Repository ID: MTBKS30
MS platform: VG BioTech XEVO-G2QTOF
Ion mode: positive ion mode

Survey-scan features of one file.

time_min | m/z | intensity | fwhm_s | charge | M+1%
0.93 | 88.039 | 3.1e2 | 2 | - | -
0.93 | 591.988 | 7.3e2 | 2 | - | -
0.93 | 106.049 | 6.6e2 | 1 | - | -
0.93 | 331.964 | 3.9e2 | 1 | - | -
0.93 | 576.103 | 7.4e2 | 1 | - | -
0.93 | 476.156 | 5.3e2 | 1 | - | -
0.93 | 194.075 | 3.4e2 | 2 | - | -
0.93 | 134.081 | 3.2e2 | 1 | - | -
0.93 | 189.037 | 3.7e2 | 1 | - | -
0.94 | 494.005 | 7.0e2 | 1 | - | -
0.94 | 491.176 | 5.5e2 | 1 | - | -
0.94 | 379.172 | 4.4e2 | 1 | - | -
0.94 | 305.999 | 4.2e2 | 1 | - | -
0.94 | 187.105 | 3.7e2 | 1 | - | -
0.94 | 286.089 | 3.2e2 | 2 | - | -
0.94 | 410.014 | 7.8e2 | 2 | - | -
0.94 | 302.057 | 4.5e2 | 1 | - | -
0.94 | 494.025 | 4.1e2 | 1 | - | -
0.94 | 460.198 | 3.3e2 | 0 | - | -
0.94 | 674.064 | 3.3e2 | 1 | - | -
0.94 | 378.021 | 3.2e2 | 0 | - | -
0.94 | 432.172 | 6.6e2 | 2 | - | -
0.94 | 458.184 | 5.8e2 | 2 | 1 | 23
0.94 | 140.994 | 5.8e2 | 4 | - | -
0.94 | 442.160 | 5.2e2 | 1 | - | -
0.94 | 307.012 | 3.5e2 | 1 | - | -
0.94 | 280.054 | 3.0e2 | 1 | - | -
0.94 | 476.168 | 4.2e2 | 3 | - | -
0.94 | 361.136 | 4.0e2 | 1 | - | -
0.94 | 370.585 | 4.0e2 | 1 | - | -
0.94 | 263.017 | 8.0e2 | 1 | - | -
0.94 | 418.153 | 7.6e2 | 2 | - | -
0.94 | 70.065 | 5.8e2 | 2 | - | -
0.94 | 399.145 | 3.1e2 | 1 | - | -
0.95 | 558.088 | 7.7e2 | 3 | - | -
0.95 | 115.038 | 7.5e2 | 3 | - | -
0.95 | 541.645 | 6.8e2 | 1 | 2 | 40
0.95 | 494.013 | 6.5e2 | 2 | - | -
0.95 | 265.113 | 5.8e2 | 2 | - | -
0.95 | 784.214 | 5.1e2 | 1 | - | -
0.95 | 95.049 | 4.8e2 | 2 | - | -
0.95 | 124.039 | 4.5e2 | 2 | - | -
0.95 | 685.234 | 3.1e2 | 2 | - | -
0.95 | 231.026 | 3.1e2 | 3 | - | -
0.95 | 204.091 | 7.5e2 | 1 | - | -
0.95 | 723.195 | 7.4e2 | 2 | 1 | 38
0.95 | 448.167 | 5.8e2 | 2 | - | -
0.95 | 131.035 | 4.4e2 | 1 | - | -
0.95 | 523.181 | 7.0e2 | 1 | - | -
0.95 | 712.206 | 5.6e2 | 1 | 2 | 77
0.95 | 307.085 | 5.5e2 | 1 | - | -
0.95 | 271.079 | 4.8e2 | 1 | - | -
0.95 | 444.172 | 4.4e2 | 2 | - | -
0.95 | 162.077 | 4.4e2 | 1 | - | -
0.95 | 959.203 | 4.3e2 | 1 | - | -
0.95 | 131.032 | 4.1e2 | 1 | - | -
0.95 | 161.092 | 3.7e2 | 1 | - | -
0.95 | 189.040 | 3.7e2 | 1 | - | -
0.95 | 219.100 | 3.0e2 | 2 | - | -
0.95 | 397.042 | 6.6e2 | 2 | - | -
0.95 | 712.197 | 6.6e2 | 2 | 2 | 87
0.95 | 262.041 | 5.7e2 | 3 | - | -
0.95 | 160.108 | 3.9e2 | 2 | - | -
0.95 | 307.105 | 3.7e2 | 1 | - | -
0.95 | 159.028 | 3.5e2 | 1 | - | -
0.95 | 657.066 | 3.4e2 | 3 | - | -
0.95 | 148.097 | 3.4e2 | 1 | - | -
0.95 | 280.049 | 3.3e2 | 2 | - | -
0.95 | 505.177 | 3.2e2 | 3 | - | -
0.95 | 158.117 | 3.1e2 | 1 | - | -
0.95 | 128.041 | 6.3e2 | 3 | - | -
0.95 | 174.113 | 4.4e2 | 2 | - | -
0.95 | 157.014 | 4.4e2 | 4 | - | -
0.95 | 276.116 | 4.0e2 | 1 | - | -
0.95 | 1179.229 | 3.8e2 | 1 | - | -
0.95 | 114.054 | 3.1e2 | 2 | - | -
0.95 | 426.161 | 8.1e2 | 1 | - | -
0.95 | 410.010 | 7.5e2 | 3 | - | -
0.95 | 187.108 | 7.2e2 | 2 | - | -
0.95 | 226.071 | 7.1e2 | 2 | - | -
0.95 | 442.153 | 6.9e2 | 2 | 1 | 36
0.95 | 150.078 | 5.9e2 | 2 | - | -
0.95 | 838.131 | 5.8e2 | 3 | - | -
0.95 | 262.035 | 4.4e2 | 1 | - | -
0.95 | 231.098 | 3.4e2 | 2 | - | -
0.95 | 883.264 | 3.4e2 | 2 | 2 | 90
0.95 | 934.108 | 3.1e2 | 2 | - | -
0.96 | 283.200 | 5.3e2 | 3 | - | -
0.96 | 175.024 | 4.1e2 | 2 | - | -
0.96 | 593.001 | 4.0e2 | 3 | - | -
0.96 | 146.051 | 4.0e2 | 3 | - | -
0.96 | 486.031 | 3.1e2 | 1 | - | -
0.96 | 189.037 | 3.1e2 | 2 | - | -
0.96 | 442.159 | 7.9e2 | 1 | 1 | 31
0.96 | 541.641 | 6.0e2 | 1 | - | -
0.96 | 113.023 | 6.0e2 | 2 | - | -
0.96 | 143.125 | 5.7e2 | 1 | - | -
0.96 | 379.172 | 5.2e2 | 3 | - | -
0.96 | 397.039 | 7.8e2 | 1 | - | -
0.96 | 384.087 | 6.1e2 | 1 | 1 | 24
